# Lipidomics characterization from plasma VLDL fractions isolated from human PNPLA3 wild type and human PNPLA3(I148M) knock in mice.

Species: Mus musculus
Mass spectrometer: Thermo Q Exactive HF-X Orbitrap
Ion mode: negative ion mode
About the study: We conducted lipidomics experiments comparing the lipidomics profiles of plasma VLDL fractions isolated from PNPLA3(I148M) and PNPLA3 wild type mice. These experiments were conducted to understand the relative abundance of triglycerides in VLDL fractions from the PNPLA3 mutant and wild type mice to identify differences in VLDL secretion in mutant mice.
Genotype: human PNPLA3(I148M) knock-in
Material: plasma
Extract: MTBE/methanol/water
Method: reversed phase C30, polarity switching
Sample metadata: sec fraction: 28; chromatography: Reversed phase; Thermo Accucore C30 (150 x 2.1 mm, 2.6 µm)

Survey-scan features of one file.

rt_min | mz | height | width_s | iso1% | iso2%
14.42 | 748.531 | 1.4e5 | 9 | - | -
14.44 | 312.043 | 2.4e5 | 6 | - | -
14.44 | 455.152 | 1.3e5 | 34 | - | -
14.44 | 850.563 | 1.0e5 | 5 | - | -
14.45 | 853.647 | 3.8e5 | 8 | - | -
14.45 | 892.611 | 1.0e5 | 6 | - | -
14.45 | 656.824 | 1.0e5 | 10 | - | -
14.45 | 248.829 | 8.7e4 | 32 | - | -
14.47 | 357.153 | 1.0e5 | 61 | - | -
14.47 | 658.821 | 8.1e4 | 11 | - | -
14.48 | 1095.855 | 3.6e5 | 11 | 77 | 30
14.50 | 505.904 | 1.4e5 | 32 | - | -
14.50 | 262.124 | 9.0e4 | 17 | - | -
14.51 | 742.541 | 1.5e5 | 11 | - | -
14.51 | 847.584 | 1.3e5 | 14 | 69 | -
14.51 | 248.730 | 1.2e5 | 16 | - | -
14.51 | 517.922 | 1.1e5 | 50 | - | -
14.51 | 249.214 | 8.7e4 | 11 | - | -
14.51 | 303.132 | 8.4e4 | 7 | - | -
14.52 | 913.605 | 3.7e5 | 11 | 49 | -
14.52 | 830.520 | 3.5e5 | 9 | - | -
14.52 | 960.552 | 2.5e5 | 13 | 50 | -
14.52 | 831.505 | 2.1e5 | 11 | - | -
14.52 | 466.945 | 2.1e5 | 50 | - | -
14.52 | 508.894 | 1.9e5 | 50 | - | -
14.52 | 483.443 | 1.8e5 | 47 | - | -
14.52 | 830.714 | 1.7e5 | 8 | - | -
14.52 | 1075.887 | 1.6e5 | 8 | 83 | -
14.52 | 564.896 | 1.3e5 | 28 | - | -
14.52 | 831.160 | 1.1e5 | 7 | - | -
14.52 | 526.817 | 1.0e5 | 4 | - | -
14.52 | 389.180 | 9.4e4 | 16 | - | -
14.52 | 553.881 | 9.4e4 | 26 | - | -
14.52 | 570.826 | 9.2e4 | 21 | - | -
14.52 | 269.140 | 8.4e4 | 13 | - | -
14.54 | 770.572 | 3.6e5 | 11 | 64 | 21
14.54 | 540.858 | 3.3e5 | 50 | - | -
14.54 | 554.874 | 3.3e5 | 51 | - | -
14.54 | 472.936 | 2.3e5 | 52 | - | -
14.54 | 830.159 | 2.1e5 | 8 | 211 | -
